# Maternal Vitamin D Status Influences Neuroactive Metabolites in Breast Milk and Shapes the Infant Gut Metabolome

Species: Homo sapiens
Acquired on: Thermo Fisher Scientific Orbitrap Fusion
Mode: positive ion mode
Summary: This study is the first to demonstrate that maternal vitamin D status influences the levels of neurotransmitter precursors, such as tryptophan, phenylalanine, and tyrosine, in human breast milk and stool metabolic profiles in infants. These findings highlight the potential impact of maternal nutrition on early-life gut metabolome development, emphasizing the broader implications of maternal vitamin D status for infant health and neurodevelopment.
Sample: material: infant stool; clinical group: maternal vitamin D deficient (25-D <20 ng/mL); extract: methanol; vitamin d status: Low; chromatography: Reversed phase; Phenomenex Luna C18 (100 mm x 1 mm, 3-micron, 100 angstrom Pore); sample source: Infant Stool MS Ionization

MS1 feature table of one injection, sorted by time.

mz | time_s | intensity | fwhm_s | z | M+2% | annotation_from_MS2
186.9562 | 1189 | 4.6e5 | 14 | - | - |
111.0203 | 1194 | 2.8e5 | 13 | - | - |
198.1852 | 1200 | 5.2e5 | 10 | 1 | - |
375.2890 | 1206 | 2.4e5 | 10 | 1 | 4 |
357.2787 | 1206 | 8.2e5 | 10 | 1 | - |
186.9562 | 1215 | 4.5e5 | 13 | - | - |
158.9613 | 1223 | 3.7e5 | 135 | - | - |
244.2271 | 1223 | 2.7e5 | 10 | 1 | - | N-lauroylethanolamine, C14H29NO2 [M+H]+
111.0203 | 1230 | 2.9e5 | 31 | - | - |
186.9562 | 1249 | 4.1e5 | 92 | - | - |
136.0216 | 1266 | 1.8e5 | 18 | - | - |
111.0203 | 1283 | 3.0e5 | 48 | - | - |
136.0216 | 1283 | 1.8e5 | 42 | - | - |
111.0203 | 1293 | 2.9e5 | 3 | - | - |
139.9879 | 1294 | 2.2e5 | 17 | - | - |
111.0203 | 1297 | 2.9e5 | 5 | - | - |
111.0203 | 1304 | 3.0e5 | 10 | - | - |
139.9879 | 1308 | 2.2e5 | 22 | - | - |
111.0203 | 1311 | 3.0e5 | 14 | - | - |
454.2923 | 1316 | 3.9e5 | 10 | 1 | - | LPE 16:0, C21H44NO7P [M+H]+
139.9879 | 1318 | 1.9e5 | 2 | - | - |
496.3382 | 1320 | 2.9e6 | 9 | 1 | 4 | LPC 16:0, C24H50NO7P [M+H]+
255.2315 | 1330 | 4.3e6 | 10 | 1 | 1 | C16H31O2+
237.2211 | 1330 | 7.8e5 | 10 | 1 | - |
219.2107 | 1330 | 2.0e5 | 10 | 1 | - | C16H27+
545.4768 | 1332 | 2.1e5 | 8 | - | - | C32H65O6+
111.0203 | 1339 | 3.1e5 | 18 | - | - |
186.9562 | 1340 | 2.7e5 | 112 | - | - |
136.0216 | 1341 | 1.6e5 | 21 | - | - |
111.0203 | 1343 | 3.0e5 | 5 | - | - |
267.1719 | 1343 | 2.8e5 | 10 | 1 | 2 |
139.9879 | 1345 | 2.2e5 | 28 | - | - |
136.0216 | 1345 | 1.6e5 | 4 | - | - |
136.0216 | 1349 | 1.5e5 | 10 | - | - |
211.1805 | 1349 | 1.8e5 | 10 | 1 | - |
111.0203 | 1350 | 3.0e5 | 8 | - | - |
417.2955 | 1352 | 5.8e5 | 11 | 1 | 3 | C21H41N2O6+
111.0203 | 1354 | 3.0e5 | 5 | - | - |
139.9879 | 1354 | 2.3e5 | 9 | - | - |
136.0216 | 1358 | 1.6e5 | 7 | - | - |
235.1692 | 1360 | 3.0e5 | 12 | 1 | - |
111.0203 | 1360 | 3.0e5 | 9 | - | - |
139.9879 | 1363 | 2.2e5 | 8 | - | - |
136.0216 | 1366 | 1.6e5 | 21 | - | - | C7H6NS+
253.2162 | 1375 | 1.9e5 | 10 | 1 | - |
271.2264 | 1376 | 2.9e6 | 9 | 1 | - | C16H31O3+
293.2086 | 1376 | 2.2e5 | 9 | 1 | - |
295.2267 | 1383 | 1.6e5 | 11 | - | - | C18H31O3+
111.0203 | 1386 | 3.0e5 | 4 | - | - |
136.0216 | 1387 | 1.5e5 | 53 | - | - | C7H6NS+
111.0203 | 1388 | 3.1e5 | 2 | - | - |
139.9879 | 1393 | 2.3e5 | 31 | - | - |
111.0203 | 1396 | 3.2e5 | 18 | - | - |
272.2584 | 1397 | 1.5e5 | 10 | 1 | - | NAE 14:0, C16H33NO2 [M+H]+
597.5078 | 1402 | 1.5e5 | 8 | 1 | - | C36H69O6+
263.2367 | 1403 | 8.9e5 | 10 | 1 | 2 |
281.2471 | 1403 | 2.2e6 | 10 | 1 | 2 |
245.2263 | 1403 | 1.6e5 | 10 | - | - | C18H29+
399.2503 | 1408 | 4.2e5 | 10 | - | - | C18H40O7P+
111.0203 | 1411 | 3.1e5 | 8 | - | - |
269.2473 | 1411 | 9.0e5 | 10 | 1 | 2 | C17H33O2+
251.2369 | 1412 | 1.4e5 | 10 | 1 | - |
111.0203 | 1420 | 2.7e5 | 4 | - | - |
264.6325 | 1420 | 1.7e5 | 12 | 2 | - |
431.3105 | 1420 | 2.5e6 | 11 | 1 | - | C22H43N2O6+
413.3007 | 1420 | 1.9e5 | 12 | 1 | 4 |
313.1433 | 1425 | 1.8e5 | 11 | - | - | C19H21O4+
111.0203 | 1426 | 3.1e5 | 6 | - | - |
139.9879 | 1436 | 2.4e5 | 89 | - | - |
111.0203 | 1440 | 3.4e5 | 13 | - | - |
111.0203 | 1445 | 3.2e5 | 6 | - | - |
279.2318 | 1447 | 1.4e5 | 13 | - | - |
297.2423 | 1447 | 1.9e5 | 22 | 1 | - | C18H33O3+
111.0203 | 1449 | 3.3e5 | 7 | - | - |
149.0233 | 1451 | 2.4e5 | 12 | 1 | - |
279.1590 | 1452 | 3.4e5 | 12 | 1 | 2 |
285.2423 | 1455 | 3.3e5 | 10 | 1 | 2 | C17H33O3+
393.2972 | 1456 | 3.9e5 | 118 | 1 | - |
111.0203 | 1463 | 3.4e5 | 11 | - | - |
136.0216 | 1466 | 1.4e5 | 7 | - | - |
111.0203 | 1471 | 3.3e5 | 7 | - | - |
482.3235 | 1472 | 3.8e5 | 12 | - | - |
524.3698 | 1478 | 2.1e6 | 10 | 1 | 5 | LPC 18:0, C26H54NO7P [M+H]+
283.2530 | 1489 | 3.8e5 | 6 | 1 | - |
601.5629 | 1489 | 1.9e5 | 6 | - | - |
157.1223 | 1489 | 1.6e5 | 11 | - | - |
167.1430 | 1490 | 1.7e5 | 13 | - | - | C11H19O+
163.1481 | 1490 | 1.4e5 | 12 | - | - | C12H19+
283.2627 | 1491 | 5.9e7 | 12 | 1 | 1 | C18H35O2+
265.2522 | 1491 | 6.5e6 | 12 | 1 | 2 |
213.1849 | 1491 | 3.6e5 | 12 | 1 | - | C13H25O2+
227.2005 | 1491 | 3.3e5 | 13 | 1 | - | C14H27O2+
199.1693 | 1491 | 3.3e5 | 13 | 1 | - |
241.2162 | 1491 | 1.5e5 | 13 | 1 | - |
601.5375 | 1491 | 2.8e7 | 9 | 1 | 6 |
247.2419 | 1491 | 1.1e6 | 13 | 1 | 2 | C18H31+
301.2736 | 1491 | 6.2e5 | 11 | 1 | - | C18H37O3+
185.1536 | 1491 | 2.6e5 | 12 | 1 | - |
171.1379 | 1491 | 2.1e5 | 12 | - | - | C10H19O2+
181.1587 | 1491 | 1.9e5 | 12 | 1 | - |
195.1743 | 1491 | 1.9e5 | 12 | - | - |
209.1900 | 1491 | 1.9e5 | 12 | - | - |
323.2555 | 1492 | 2.3e5 | 7 | 1 | - |
177.1638 | 1492 | 1.4e5 | 12 | 1 | - |
283.2541 | 1493 | 4.5e5 | 10 | - | - |
283.2586 | 1494 | 3.9e5 | 3 | - | - |
344.2794 | 1495 | 2.1e5 | 12 | - | - | C19H38NO4+
398.2196 | 1496 | 2.2e5 | 25 | 1 | 38 |
283.2730 | 1497 | 1.6e5 | 9 | - | - |
111.0203 | 1507 | 2.9e5 | 10 | - | - |
139.9879 | 1508 | 2.1e5 | 11 | - | - |
111.0203 | 1509 | 3.0e5 | 5 | - | - |
139.9879 | 1512 | 2.1e5 | 4 | - | - |
111.0203 | 1515 | 3.0e5 | 5 | - | - |
111.0203 | 1520 | 3.0e5 | 12 | - | - |
281.2474 | 1529 | 5.8e5 | 10 | 1 | - | C18H33O2+
219.1191 | 1529 | 2.7e5 | 13 | 2 | - |
299.2576 | 1530 | 1.2e7 | 10 | 1 | 1 | C18H35O3+
253.2526 | 1530 | 2.9e5 | 10 | 1 | - |
263.2369 | 1530 | 1.6e5 | 10 | 1 | - |
321.2397 | 1530 | 9.3e5 | 10 | 1 | 2 | C18H34NaO3+
619.4894 | 1530 | 5.2e5 | 9 | 1 | 9 |
597.5078 | 1530 | 3.3e5 | 8 | 1 | - | C36H69O6+
316.2845 | 1530 | 3.0e5 | 9 | 1 | - | C18H38NO3+
111.0203 | 1540 | 3.0e5 | 11 | - | - |
124.0869 | 1540 | 1.4e5 | 6 | - | - |
111.0203 | 1545 | 3.3e5 | 11 | - | - |
139.9879 | 1549 | 2.2e5 | 73 | - | - |
269.2474 | 1553 | 4.1e5 | 10 | 1 | 2 | C17H33O2+
111.0203 | 1560 | 3.1e5 | 2 | - | - |
111.0203 | 1562 | 3.1e5 | 4 | - | - |
144.9821 | 1563 | 1.4e5 | 8 | - | - |
124.0869 | 1564 | 1.4e5 | 4 | - | - |
297.2788 | 1566 | 1.5e5 | 10 | 1 | - |
144.9821 | 1567 | 1.4e5 | 2 | - | - |
144.9821 | 1570 | 1.4e5 | 4 | - | - |
111.0203 | 1570 | 3.1e5 | 14 | - | - |
300.2896 | 1571 | 2.0e5 | 10 | 1 | 2 | Palmitoylethanolamide, C18H37NO2 [M+H]+
144.9821 | 1574 | 1.4e5 | 4 | - | - |
144.9821 | 1578 | 1.4e5 | 2 | - | - |
144.9821 | 1581 | 1.5e5 | 8 | - | - |
357.2788 | 1581 | 2.9e5 | 40 | 1 | 4 |
124.0869 | 1586 | 1.7e5 | 25 | - | - | C6H10N3+
111.0203 | 1588 | 3.0e5 | 2 | - | - |
144.9821 | 1588 | 1.5e5 | 2 | - | - |
139.9879 | 1589 | 2.0e5 | 43 | - | - |
144.9821 | 1590 | 1.5e5 | 2 | - | - |
111.0203 | 1603 | 2.9e5 | 15 | - | - |
144.9821 | 1606 | 1.6e5 | 13 | - | - |
136.0216 | 1614 | 1.4e5 | 9 | - | - | C7H6NS+
295.2631 | 1618 | 4.0e5 | 9 | 1 | 2 | C19H35O2+
136.0216 | 1623 | 1.4e5 | 7 | - | - | C7H6NS+
111.0203 | 1625 | 2.7e5 | 3 | - | - |
144.9821 | 1625 | 1.6e5 | 10 | - | - |
550.6279 | 1627 | 1.6e5 | 9 | 1 | 9 |
144.9821 | 1628 | 1.7e5 | 5 | - | - |
139.9879 | 1629 | 1.8e5 | 2 | - | - |
136.0216 | 1630 | 1.5e5 | 7 | - | - | C7H6NS+
139.9879 | 1633 | 1.9e5 | 9 | - | - |
136.0216 | 1634 | 1.6e5 | 4 | - | - |
111.0203 | 1634 | 2.9e5 | 9 | - | - |
124.0869 | 1634 | 2.0e5 | 47 | - | - | C6H10N3+
111.0203 | 1635 | 2.7e5 | 12 | - | - |
144.9821 | 1639 | 1.7e5 | 5 | - | - |
136.0216 | 1640 | 1.5e5 | 3 | - | - |
139.9879 | 1641 | 1.5e5 | 3 | - | - |
136.0216 | 1644 | 1.4e5 | 7 | - | - |
235.1322 | 1647 | 2.0e5 | 16 | 2 | - |
313.2733 | 1648 | 2.2e6 | 4 | 1 | 2 | C19H37O3+
331.2842 | 1648 | 3.9e5 | 5 | 1 | - |
359.2443 | 1648 | 1.7e5 | 12 | 2 | - |
124.0869 | 1651 | 1.8e5 | 9 | - | - |
136.0216 | 1651 | 1.4e5 | 3 | - | - |
136.0216 | 1655 | 1.6e5 | 3 | - | - |
139.9879 | 1656 | 1.4e5 | 5 | - | - |
136.0216 | 1657 | 1.6e5 | 4 | - | - |
111.0203 | 1657 | 2.3e5 | 12 | - | - |
124.0869 | 1658 | 1.9e5 | 6 | - | - |
144.9821 | 1658 | 1.8e5 | 8 | - | - |
139.9879 | 1659 | 1.4e5 | 5 | - | - |
111.0203 | 1661 | 2.3e5 | 4 | - | - |
124.0869 | 1661 | 2.0e5 | 4 | - | - |
136.0216 | 1663 | 1.7e5 | 5 | - | - | C7H6NS+
139.9879 | 1663 | 1.4e5 | 4 | - | - |
144.9821 | 1664 | 1.9e5 | 31 | - | - |
282.2791 | 1666 | 2.7e5 | 7 | 1 | - |
124.0869 | 1666 | 1.9e5 | 12 | - | - |
136.0215 | 1666 | 1.7e5 | 3 | - | - | C7H6NS+
136.0216 | 1668 | 1.6e5 | 2 | - | - | C7H6NS+
235.1322 | 1672 | 1.5e5 | 12 | - | - |
111.0203 | 1675 | 1.5e5 | 9 | - | - |
601.4851 | 1676 | 1.8e6 | 9 | 1 | 8 |
643.5866 | 1676 | 1.5e5 | 7 | 1 | - |
313.2737 | 1677 | 3.5e5 | 7 | 1 | 2 |
331.2843 | 1677 | 2.8e5 | 5 | 1 | 2 |
433.2982 | 1678 | 3.1e5 | 18 | 1 | 12 |
547.4389 | 1678 | 1.8e5 | 5 | 1 | 10 |
339.2893 | 1678 | 2.0e5 | 5 | 1 | 3 |
124.0869 | 1678 | 1.8e5 | 3 | - | - |
124.0869 | 1684 | 1.8e5 | 7 | - | - | C6H10N3+
